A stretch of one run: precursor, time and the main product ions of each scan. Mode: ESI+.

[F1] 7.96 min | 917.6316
{249.1122, 8%}
{259.0966, 21%}
{261.1155, 9%}
{269.0890, 13%}
{277.1134, 8%}
{287.0986, 13%}
{293.1150, 14%}
{305.1024, 15%}
{307.1173, 7%}
{311.1165, 9%}
{333.0956, 16%}
{351.1078, 30%}
{352.1054, 10%}
{353.1095, 8%}
{407.1718, 9%}
{445.2566, 8%}
{448.1832, 8%}
{521.2324, 10%}
{575.3499, 9%}
{577.2977, 8%}
{578.2977, 12%}
{633.3623, 18%}
{634.3663, 13%}
{678.0005, 8%}
{745.4928, 21%}
{746.4941, 14%}
{748.5192, 8%}
{790.0034, 9%}
{805.5049, 15%}
{806.5339, 11%}
{857.6094, 28%}
{858.6145, 32%}
{859.6327, 14%}
{914.6618, 15%}
{915.6871, 12%}
{917.6384, 100%}

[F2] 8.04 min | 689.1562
{266.9986, 2%}
{268.9879, 2%}
{283.0411, 4%}
{285.0049, 3%}
{299.0554, 5%}
{341.0227, 7%}
{342.0172, 3%}
{343.9908, 3%}
{356.0596, 4%}
{359.0232, 6%}
{360.0175, 7%}
{361.0231, 7%}
{400.9977, 3%}
{429.0918, 2%}
{519.8149, 3%}
{574.2924, 3%}
{629.3602, 3%}
{685.4482, 6%}
{686.4350, 7%}
{686.7984, 3%}
{687.1225, 3%}
{689.1580, 100%}

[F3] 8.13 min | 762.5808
{158.9650, 7%}
{202.1233, 10%}
{208.0589, 6%}
{217.1335, 7%}
{248.1276, 8%}
{260.1304, 28%}
{262.1464, 7%}
{280.1570, 6%}
{306.1349, 13%}
{307.1420, 6%}
{316.1197, 7%}
{334.1293, 6%}
{336.2096, 10%}
{344.1853, 6%}
{352.1415, 8%}
{362.1974, 27%}
{376.2637, 7%}
{382.2188, 17%}
{390.1859, 9%}
{392.2845, 8%}
{408.2011, 7%}
{426.2175, 19%}
{432.3115, 11%}
{449.3485, 7%}
{492.3255, 10%}
{494.3390, 25%}
{495.3474, 11%}
{538.3416, 21%}
{539.3495, 22%}
{540.3425, 7%}
{604.4514, 13%}
{607.4849, 7%}
{650.4697, 53%}
{651.4692, 30%}
{652.4528, 8%}
{762.5909, 100%}

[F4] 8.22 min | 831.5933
{164.1417, 1%}
{165.1478, 1%}
{267.0824, 1%}
{308.0861, 1%}
{391.2876, 4%}
{421.1522, 1%}
{477.2101, 1%}
{495.2185, 5%}
{533.2675, 3%}
{534.2650, 2%}
{539.4707, 1%}
{547.3110, 1%}
{551.2802, 2%}
{552.2837, 1%}
{589.3297, 2%}
{591.3384, 1%}
{607.3434, 15%}
{608.3436, 4%}
{645.3779, 1%}
{646.3993, 1%}
{660.4485, 1%}
{661.4682, 1%}
{663.4017, 3%}
{664.4116, 1%}
{665.4260, 1%}
{719.4680, 28%}
{720.4698, 19%}
{721.4857, 4%}
{722.4879, 1%}
{773.5764, 1%}
{774.6075, 1%}
{775.5388, 1%}
{776.5460, 1%}
{828.5546, 1%}
{829.6069, 1%}
{831.5987, 100%}

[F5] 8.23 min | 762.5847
{216.1388, 7%}
{245.1137, 8%}
{260.1308, 13%}
{278.1392, 7%}
{280.1562, 5%}
{288.1260, 6%}
{289.1253, 8%}
{306.1306, 20%}
{307.1299, 7%}
{316.1267, 6%}
{324.1453, 5%}
{334.2083, 7%}
{336.2219, 7%}
{344.1756, 8%}
{362.2037, 14%}
{372.1868, 7%}
{380.2126, 15%}
{400.2433, 6%}
{408.2041, 6%}
{418.2539, 11%}
{426.2057, 10%}
{436.2716, 17%}
{438.2777, 6%}
{446.3170, 8%}
{474.3265, 7%}
{482.2832, 7%}
{492.3352, 13%}
{494.3501, 13%}
{495.3386, 10%}
{502.3193, 6%}
{538.3392, 23%}
{576.4082, 5%}
{650.4603, 51%}
{651.4644, 29%}
{652.4723, 12%}
{762.5853, 100%}

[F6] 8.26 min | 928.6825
{232.0976, 11%}
{249.1159, 12%}
{259.0980, 49%}
{274.1323, 11%}
{277.1065, 12%}
{287.0935, 15%}
{305.1020, 23%}
{323.1169, 48%}
{324.1099, 11%}
{362.1546, 15%}
{391.2986, 11%}
{501.3159, 21%}
{532.2946, 15%}
{535.2665, 17%}
{642.3879, 14%}
{644.4230, 12%}
{647.3680, 21%}
{700.4857, 11%}
{702.4127, 25%}
{704.4247, 11%}
{756.5363, 19%}
{757.5273, 15%}
{759.5006, 22%}
{760.5197, 11%}
{814.5402, 25%}
{815.5410, 22%}
{816.5500, 24%}
{817.5744, 11%}
{866.6517, 15%}
{867.6475, 12%}
{868.6553, 39%}
{869.6721, 25%}
{871.6362, 58%}
{872.6324, 13%}
{926.6706, 70%}
{928.6890, 100%}

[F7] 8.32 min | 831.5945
{226.9617, 1%}
{249.0813, 1%}
{267.0845, 3%}
{285.1025, 1%}
{335.2229, 2%}
{421.1440, 2%}
{439.1622, 1%}
{477.2079, 2%}
{478.2229, 2%}
{495.2181, 3%}
{496.2246, 1%}
{533.2570, 2%}
{534.2827, 2%}
{535.2771, 1%}
{549.3237, 1%}
{551.2841, 2%}
{589.3176, 5%}
{590.3497, 2%}
{607.3456, 15%}
{608.3521, 6%}
{609.3533, 1%}
{645.3942, 3%}
{646.4016, 1%}
{661.4701, 1%}
{662.4688, 1%}
{663.4055, 3%}
{719.4681, 28%}
{720.4703, 14%}
{721.4841, 4%}
{722.4768, 1%}
{773.5811, 2%}
{775.5253, 3%}
{776.5403, 1%}
{777.5490, 1%}
{829.6395, 2%}
{831.5955, 100%}

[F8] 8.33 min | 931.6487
{231.1044, 10%}
{259.0949, 24%}
{277.0992, 17%}
{287.0944, 21%}
{305.1042, 31%}
{306.1050, 15%}
{317.1583, 6%}
{323.1113, 52%}
{324.1143, 20%}
{362.1549, 6%}
{475.2172, 7%}
{501.3139, 23%}
{533.2872, 8%}
{535.2497, 13%}
{587.3467, 10%}
{644.4045, 20%}
{645.4098, 8%}
{647.3776, 16%}
{699.4798, 8%}
{756.5315, 22%}
{757.5447, 18%}
{759.4922, 15%}
{760.5079, 8%}
{816.5618, 7%}
{817.5560, 8%}
{819.5244, 15%}
{868.6610, 13%}
{869.6646, 12%}
{870.6609, 8%}
{871.6249, 60%}
{872.6198, 22%}
{873.6302, 10%}
{927.6797, 9%}
{928.6808, 34%}
{929.6906, 39%}
{931.6508, 100%}

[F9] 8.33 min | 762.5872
{152.0724, 9%}
{260.1313, 27%}
{262.1409, 10%}
{288.1361, 12%}
{306.1310, 12%}
{308.1561, 9%}
{316.1968, 13%}
{325.1487, 10%}
{336.2159, 10%}
{352.1342, 14%}
{362.1983, 17%}
{372.2547, 9%}
{380.2085, 11%}
{382.2317, 10%}
{408.2040, 19%}
{419.2564, 16%}
{426.2016, 29%}
{427.2146, 10%}
{436.2566, 16%}
{474.3228, 9%}
{492.3211, 24%}
{493.3377, 19%}
{494.3389, 14%}
{495.3705, 10%}
{520.3268, 9%}
{538.3296, 19%}
{540.3581, 9%}
{604.4526, 23%}
{605.4547, 29%}
{606.4689, 11%}
{607.4654, 11%}
{650.4639, 27%}
{651.4702, 23%}
{652.4692, 9%}
{759.0035, 10%}
{762.5853, 100%}

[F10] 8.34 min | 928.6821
{231.1012, 10%}
{259.1030, 25%}
{274.1452, 9%}
{277.1074, 29%}
{287.0894, 9%}
{305.1021, 52%}
{316.1552, 18%}
{323.1139, 41%}
{324.1151, 11%}
{362.1607, 15%}
{391.2754, 9%}
{400.2490, 8%}
{475.2315, 13%}
{501.3167, 21%}
{530.2704, 9%}
{532.2833, 20%}
{587.3542, 16%}
{644.4078, 34%}
{645.4130, 11%}
{647.3731, 15%}
{648.3750, 20%}
{699.4684, 20%}
{756.5320, 34%}
{757.5416, 14%}
{759.5032, 28%}
{760.5213, 12%}
{816.5544, 25%}
{817.5527, 10%}
{819.5159, 11%}
{867.6489, 10%}
{868.6616, 35%}
{869.6562, 21%}
{871.6261, 49%}
{872.6285, 24%}
{926.6632, 39%}
{928.6887, 100%}

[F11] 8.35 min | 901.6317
{831.5919, 25%}
{832.5948, 14%}
{833.6249, 7%}
{834.6142, 5%}
{875.0325, 4%}
{899.6445, 4%}
{899.9777, 3%}
{901.6359, 100%}

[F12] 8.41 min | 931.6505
{231.1025, 16%}
{259.1002, 22%}
{269.0854, 9%}
{277.1083, 16%}
{287.0979, 17%}
{295.1184, 18%}
{305.1014, 59%}
{306.1021, 10%}
{323.1125, 85%}
{475.2209, 14%}
{501.3120, 10%}
{514.2771, 9%}
{532.2937, 11%}
{587.3578, 12%}
{588.3707, 9%}
{644.4097, 10%}
{645.4094, 10%}
{647.3749, 15%}
{699.4767, 30%}
{700.4729, 10%}
{756.5373, 22%}
{757.5409, 9%}
{759.4998, 24%}
{760.5121, 11%}
{811.6074, 20%}
{817.5700, 9%}
{819.5231, 12%}
{820.5374, 9%}
{868.6673, 18%}
{869.6598, 16%}
{871.6260, 62%}
{872.6353, 21%}
{873.6272, 10%}
{928.6832, 40%}
{929.6839, 44%}
{931.6513, 100%}

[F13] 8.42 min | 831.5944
{136.1090, 3%}
{194.0903, 2%}
{265.0688, 2%}
{322.2401, 2%}
{335.2119, 5%}
{352.8972, 3%}
{354.8900, 2%}
{358.1747, 2%}
{391.2687, 3%}
{421.1494, 4%}
{437.2079, 2%}
{463.2970, 3%}
{477.2145, 4%}
{495.2281, 3%}
{497.2513, 2%}
{519.3571, 2%}
{533.2652, 6%}
{534.2650, 2%}
{547.3517, 2%}
{549.3313, 3%}
{607.3429, 16%}
{608.3593, 4%}
{645.4006, 4%}
{661.4973, 2%}
{663.4124, 4%}
{714.3699, 3%}
{719.4722, 29%}
{720.4760, 13%}
{721.4766, 2%}
{775.5316, 7%}
{828.5937, 2%}
{831.5950, 100%}

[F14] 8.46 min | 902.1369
{355.0688, 4%}
{429.0857, 3%}
{831.5971, 24%}
{832.6072, 20%}
{833.6082, 11%}
{834.6165, 7%}
{885.0358, 5%}
{899.6553, 6%}
{900.6326, 5%}
{902.1345, 100%}

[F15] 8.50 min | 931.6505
{213.0957, 10%}
{231.1044, 9%}
{241.0857, 14%}
{259.1018, 18%}
{261.1149, 11%}
{277.1107, 30%}
{287.0929, 17%}
{288.1571, 8%}
{295.1204, 9%}
{305.1077, 32%}
{323.1140, 64%}
{324.1225, 14%}
{325.1193, 7%}
{362.1596, 11%}
{475.2348, 8%}
{501.3170, 11%}
{532.2817, 15%}
{587.3539, 18%}
{644.4182, 15%}
{647.3774, 13%}
{699.4780, 30%}
{700.4716, 10%}
{756.5345, 19%}
{757.5434, 17%}
{759.5029, 23%}
{811.5999, 17%}
{816.5610, 7%}
{818.5565, 7%}
{819.5410, 13%}
{868.6501, 15%}
{869.6647, 10%}
{871.6362, 36%}
{872.6229, 31%}
{928.6887, 46%}
{929.6846, 43%}
{931.6504, 100%}

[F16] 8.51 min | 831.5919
{221.0855, 3%}
{249.0789, 5%}
{265.0769, 4%}
{265.1584, 2%}
{267.0836, 6%}
{268.0832, 3%}
{285.1118, 2%}
{286.1089, 2%}
{335.2236, 3%}
{391.2784, 4%}
{407.2502, 3%}
{421.1388, 2%}
{435.2180, 2%}
{463.2985, 3%}
{477.2023, 2%}
{478.1951, 2%}
{495.2216, 7%}
{505.2726, 2%}
{519.3641, 2%}
{533.2769, 4%}
{534.2762, 2%}
{547.3295, 2%}
{587.6669, 2%}
{589.3282, 3%}
{607.3517, 14%}
{608.3491, 6%}
{609.3556, 3%}
{645.3986, 2%}
{719.4697, 28%}
{720.4740, 10%}
{721.4811, 9%}
{722.5013, 2%}
{771.5734, 3%}
{775.5287, 2%}
{776.5366, 3%}
{831.5963, 100%}

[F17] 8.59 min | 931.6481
{231.1012, 9%}
{241.0834, 13%}
{259.0957, 42%}
{277.1089, 41%}
{287.0909, 21%}
{295.1208, 8%}
{305.1035, 66%}
{323.1151, 62%}
{324.1232, 13%}
{475.2310, 9%}
{532.2916, 13%}
{533.2899, 8%}
{587.3577, 21%}
{588.3509, 10%}
{644.4147, 19%}
{645.4161, 8%}
{647.3792, 17%}
{699.4754, 30%}
{700.4769, 9%}
{756.5373, 21%}
{757.5394, 18%}
{759.5001, 27%}
{760.4930, 13%}
{811.6068, 10%}
{816.5561, 9%}
{817.5612, 11%}
{819.5371, 10%}
{868.6542, 21%}
{869.6710, 16%}
{871.6229, 55%}
{872.6345, 26%}
{873.6385, 9%}
{927.6761, 8%}
{928.6831, 59%}
{929.6819, 53%}
{931.6519, 100%}

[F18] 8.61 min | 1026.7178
{226.9596, 11%}
{298.1758, 8%}
{308.1675, 19%}
{326.1732, 27%}
{327.1795, 9%}
{336.1619, 8%}
{344.1921, 11%}
{354.1717, 17%}
{355.1725, 8%}
{372.1788, 22%}
{390.1975, 8%}
{400.1741, 25%}
{418.1862, 29%}
{419.1850, 12%}
{501.3168, 10%}
{526.3134, 8%}
{570.3001, 19%}
{630.3308, 10%}
{664.4295, 8%}
{682.4247, 22%}
{683.4239, 17%}
{684.4302, 9%}
{742.4466, 11%}
{745.4978, 8%}
{794.5563, 20%}
{795.5566, 13%}
{854.5793, 18%}
{855.5760, 13%}
{857.6219, 12%}
{906.6812, 23%}
{914.6100, 10%}
{966.6992, 30%}
{967.7177, 22%}
{968.7303, 13%}
{969.7253, 10%}
{1026.7285, 100%}

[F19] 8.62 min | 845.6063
{207.1031, 5%}
{235.0961, 5%}
{279.1001, 7%}
{280.0921, 5%}
{297.0877, 5%}
{362.1897, 4%}
{397.0962, 7%}
{409.1906, 8%}
{449.2126, 6%}
{492.3273, 13%}
{506.2542, 5%}
{509.2263, 5%}
{520.3256, 7%}
{521.3173, 9%}
{561.3438, 13%}
{562.3346, 6%}
{604.4464, 11%}
{605.4512, 4%}
{618.4005, 7%}
{621.3646, 16%}
{622.3826, 8%}
{623.3896, 5%}
{673.4554, 13%}
{726.5536, 5%}
{730.5276, 9%}
{731.5439, 4%}
{733.4878, 29%}
{734.5060, 20%}
{735.5099, 10%}
{760.2170, 5%}
{785.5884, 11%}
{786.5922, 5%}
{841.6388, 5%}
{842.6501, 20%}
{843.6371, 16%}
{845.6098, 100%}

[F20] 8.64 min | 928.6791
{226.9638, 13%}
{231.1087, 13%}
{241.0860, 12%}
{249.1018, 13%}
{259.0992, 22%}
{277.1115, 38%}
{287.0970, 15%}
{295.1208, 13%}
{299.1700, 12%}
{305.1022, 35%}
{316.1570, 14%}
{323.1127, 58%}
{324.1165, 13%}
{475.2269, 17%}
{487.2892, 18%}
{532.2916, 12%}
{576.4374, 11%}
{587.3419, 18%}
{635.0112, 12%}
{642.3895, 13%}
{644.4203, 13%}
{699.4858, 13%}
{756.5401, 25%}
{757.5330, 20%}
{759.4930, 14%}
{760.5174, 12%}
{811.6223, 15%}
{816.5496, 14%}
{866.6520, 19%}
{868.6656, 52%}
{869.6729, 11%}
{871.6295, 39%}
{872.6483, 32%}
{923.9919, 13%}
{926.6749, 46%}
{928.6858, 100%}

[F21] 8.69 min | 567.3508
{226.9594, 5%}
{461.3161, 4%}
{565.4214, 27%}
{565.6652, 4%}
{567.3489, 100%}

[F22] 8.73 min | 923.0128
{229.9231, 7%}
{247.9329, 6%}
{248.9218, 6%}
{250.9134, 6%}
{291.9389, 5%}
{299.9257, 5%}
{319.9356, 7%}
{320.9098, 6%}
{321.9307, 25%}
{339.9412, 7%}
{341.9347, 17%}
{342.9295, 6%}
{411.9471, 5%}
{413.9339, 5%}
{431.9554, 12%}
{433.9397, 12%}
{434.9434, 7%}
{451.9536, 9%}
{453.9505, 26%}
{454.9270, 14%}
{523.9520, 9%}
{543.9586, 6%}
{545.9531, 9%}
{563.9606, 10%}
{565.9634, 31%}
{566.9504, 8%}
{655.9714, 8%}
{657.9679, 17%}
{675.9820, 13%}
{677.9739, 77%}
{678.9680, 16%}
{789.9885, 84%}
{790.9843, 11%}
{808.0014, 7%}
{902.0136, 5%}
{923.0114, 100%}

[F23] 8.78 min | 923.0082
{111.9707, 5%}
{161.0364, 7%}
{229.9267, 8%}
{236.9648, 5%}
{238.9472, 6%}
{248.9240, 9%}
{249.9288, 6%}
{250.9179, 8%}
{258.9745, 6%}
{267.9831, 5%}
{319.9315, 11%}
{321.9367, 17%}
{341.9326, 14%}
{391.9537, 6%}
{411.9398, 6%}
{413.9337, 7%}
{431.9374, 9%}
{433.9422, 11%}
{441.9853, 5%}
{451.9521, 5%}
{453.9487, 27%}
{543.9601, 16%}
{545.9546, 13%}
{563.9764, 14%}
{565.9620, 40%}
{566.9504, 14%}
{568.9552, 6%}
{657.9755, 14%}
{675.9797, 6%}
{677.9733, 88%}
{678.9710, 18%}
{789.9873, 94%}
{790.9860, 21%}
{791.9984, 8%}
{808.0052, 7%}
{923.0157, 100%}

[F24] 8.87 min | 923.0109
{238.9653, 5%}
{249.9186, 4%}
{250.9114, 11%}
{299.9269, 6%}
{317.9420, 4%}
{319.9351, 7%}
{320.9105, 7%}
{321.9306, 25%}
{339.9456, 6%}
{341.9340, 12%}
{342.9197, 8%}
{362.9267, 4%}
{403.9453, 6%}
{411.9500, 7%}
{431.9372, 14%}
{433.9474, 11%}
{451.9490, 7%}
{452.9420, 5%}
{453.9464, 17%}
{454.9329, 9%}
{523.9589, 5%}
{525.9355, 5%}
{543.9481, 10%}
{545.9615, 21%}
{563.9661, 9%}
{565.9637, 39%}
{655.9614, 7%}
{657.9625, 6%}
{675.9828, 9%}
{677.9768, 55%}
{678.9719, 13%}
{679.9573, 5%}
{789.9866, 87%}
{790.9884, 13%}
{792.0048, 6%}
{923.0129, 100%}

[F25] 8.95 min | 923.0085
{229.9249, 4%}
{247.9321, 9%}
{248.9201, 4%}
{250.9108, 11%}
{259.9363, 5%}
{299.9269, 5%}
{319.9326, 11%}
{320.9240, 5%}
{321.9294, 16%}
{339.9382, 7%}
{340.9305, 4%}
{341.9388, 9%}
{342.9213, 6%}
{350.9637, 4%}
{411.9451, 4%}
{413.9431, 7%}
{431.9424, 8%}
{432.9402, 6%}
{433.9400, 10%}
{451.9519, 6%}
{453.9533, 18%}
{454.9298, 13%}
{543.9595, 6%}
{545.9521, 21%}
{563.9639, 8%}
{565.9623, 27%}
{566.9543, 6%}
{655.9718, 7%}
{657.9743, 11%}
{675.9775, 5%}
{677.9763, 67%}
{678.9793, 11%}
{789.9892, 82%}
{790.9916, 14%}
{807.9991, 5%}
{923.0117, 100%}

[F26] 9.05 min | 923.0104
{238.9610, 3%}
{247.9367, 3%}
{250.9134, 12%}
{259.9510, 4%}
{319.9325, 10%}
{320.9292, 3%}
{321.9283, 22%}
{339.9385, 6%}
{341.9325, 9%}
{342.9233, 8%}
{411.9364, 4%}
{431.9413, 5%}
{433.9422, 18%}
{451.9511, 9%}
{453.9495, 16%}
{454.9325, 6%}
{473.9523, 5%}
{523.9525, 5%}
{543.9612, 7%}
{545.9475, 13%}
{563.9575, 8%}
{565.9595, 33%}
{566.9519, 9%}
{655.9656, 5%}
{656.9869, 3%}
{657.9706, 15%}
{675.9781, 7%}
{677.9789, 61%}
{678.9738, 8%}
{679.9818, 4%}
{769.9812, 4%}
{789.9861, 88%}
{790.9856, 15%}
{791.9984, 5%}
{808.0067, 6%}
{923.0107, 100%}

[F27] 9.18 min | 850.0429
{297.9301, 7%}
{541.9530, 4%}
{563.9529, 14%}
{583.9909, 6%}
{625.4236, 7%}
{655.9654, 5%}
{656.9870, 5%}
{675.9717, 11%}
{695.9818, 5%}
{807.9936, 100%}
{809.0034, 16%}

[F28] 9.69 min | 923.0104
{175.9865, 4%}
{229.9231, 5%}
{247.9347, 4%}
{250.9195, 8%}
{256.9697, 4%}
{277.9196, 4%}
{291.9311, 4%}
{299.9207, 6%}
{319.9331, 10%}
{320.9185, 5%}
{321.9297, 24%}
{339.9371, 4%}
{341.9319, 9%}
{411.9443, 6%}
{413.9323, 5%}
{431.9521, 5%}
{432.9375, 4%}
{433.9399, 14%}
{453.9454, 16%}
{454.9324, 7%}
{543.9549, 13%}
{545.9527, 12%}
{563.9583, 5%}
{564.9620, 4%}
{565.9587, 30%}
{566.9469, 10%}
{655.9700, 8%}
{657.9653, 9%}
{675.9755, 9%}
{677.9759, 64%}
{678.9683, 16%}
{769.9782, 8%}
{789.9863, 100%}
{790.9942, 21%}
{808.0013, 4%}
{923.0073, 94%}

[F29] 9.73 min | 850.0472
{299.9432, 7%}
{319.9464, 5%}
{451.9445, 6%}
{543.9521, 13%}
{563.9619, 9%}
{655.9802, 10%}
{675.9694, 19%}
{693.9932, 8%}
{807.9993, 100%}
{809.0284, 13%}
{809.9860, 10%}

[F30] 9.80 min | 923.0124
{166.0238, 4%}
{229.9227, 10%}
{247.9343, 11%}
{248.9117, 5%}
{249.9237, 5%}
{250.9086, 4%}
{299.9249, 5%}
{319.9360, 16%}
{320.9109, 6%}
{321.9275, 33%}
{341.9297, 7%}
{342.9246, 5%}
{361.9484, 4%}
{431.9444, 8%}
{432.9382, 4%}
{433.9413, 16%}
{441.9890, 4%}
{451.9515, 6%}
{453.9454, 19%}
{454.9342, 8%}
{523.9589, 4%}
{543.9558, 12%}
{545.9488, 19%}
{563.9683, 10%}
{565.9583, 33%}
{566.9561, 9%}
{655.9695, 7%}
{657.9690, 14%}
{675.9807, 8%}
{677.9731, 65%}
{678.9687, 13%}
{769.9911, 4%}
{789.9856, 100%}
{790.9880, 18%}
{808.0011, 4%}
{923.0083, 100%}

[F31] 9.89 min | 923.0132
{238.9526, 5%}
{247.9286, 5%}
{248.9147, 4%}
{249.9299, 5%}
{287.9924, 4%}
{299.9369, 6%}
{319.9341, 11%}
{321.9292, 23%}
{328.9700, 5%}
{339.9343, 5%}
{341.9331, 8%}
{342.9166, 4%}
{411.9376, 6%}
{431.9406, 13%}
{433.9460, 14%}
{451.9525, 8%}
{452.9438, 4%}
{453.9451, 19%}
{454.9313, 5%}
{523.9536, 4%}
{543.9635, 11%}
{545.9545, 12%}
{563.9647, 11%}
{565.9601, 48%}
{566.9590, 7%}
{627.9648, 4%}
{655.9632, 9%}
{657.9669, 17%}
{675.9716, 9%}
{677.9730, 66%}
{678.9708, 10%}
{769.9775, 6%}
{789.9863, 100%}
{790.9902, 13%}
{809.0215, 4%}
{923.0078, 96%}

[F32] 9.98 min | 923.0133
{229.9225, 5%}
{247.9342, 5%}
{250.9158, 11%}
{256.9673, 5%}
{299.9278, 6%}
{319.9340, 14%}
{320.9146, 4%}
{321.9294, 25%}
{339.9361, 6%}
{340.9208, 4%}
{341.9355, 6%}
{342.9218, 7%}
{370.9753, 4%}
{409.9429, 4%}
{411.9387, 5%}
{413.9280, 4%}
{431.9506, 5%}
{433.9408, 8%}
{451.9485, 7%}
{453.9516, 17%}
{454.9337, 6%}
{523.9653, 3%}
{525.9446, 4%}
{543.9609, 9%}
{545.9515, 15%}
{563.9636, 9%}
{565.9579, 33%}
{566.9581, 10%}
{655.9688, 10%}
{657.9672, 10%}
{675.9776, 8%}
{677.9758, 59%}
{678.9711, 12%}
{789.9888, 89%}
{790.9872, 14%}
{923.0135, 100%}

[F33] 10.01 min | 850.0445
{173.9989, 4%}
{319.9345, 4%}
{321.8402, 4%}
{368.9828, 10%}
{411.9576, 7%}
{431.9854, 4%}
{471.9567, 8%}
{543.9603, 6%}
{563.9520, 10%}
{655.9554, 4%}
{675.9749, 16%}
{693.9695, 6%}
{807.9980, 100%}
{809.0090, 6%}
{809.9943, 5%}

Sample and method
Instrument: micrOTOF-Q II
Run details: run type: blank
Title: Tomato Plant 3D Swabs with controls
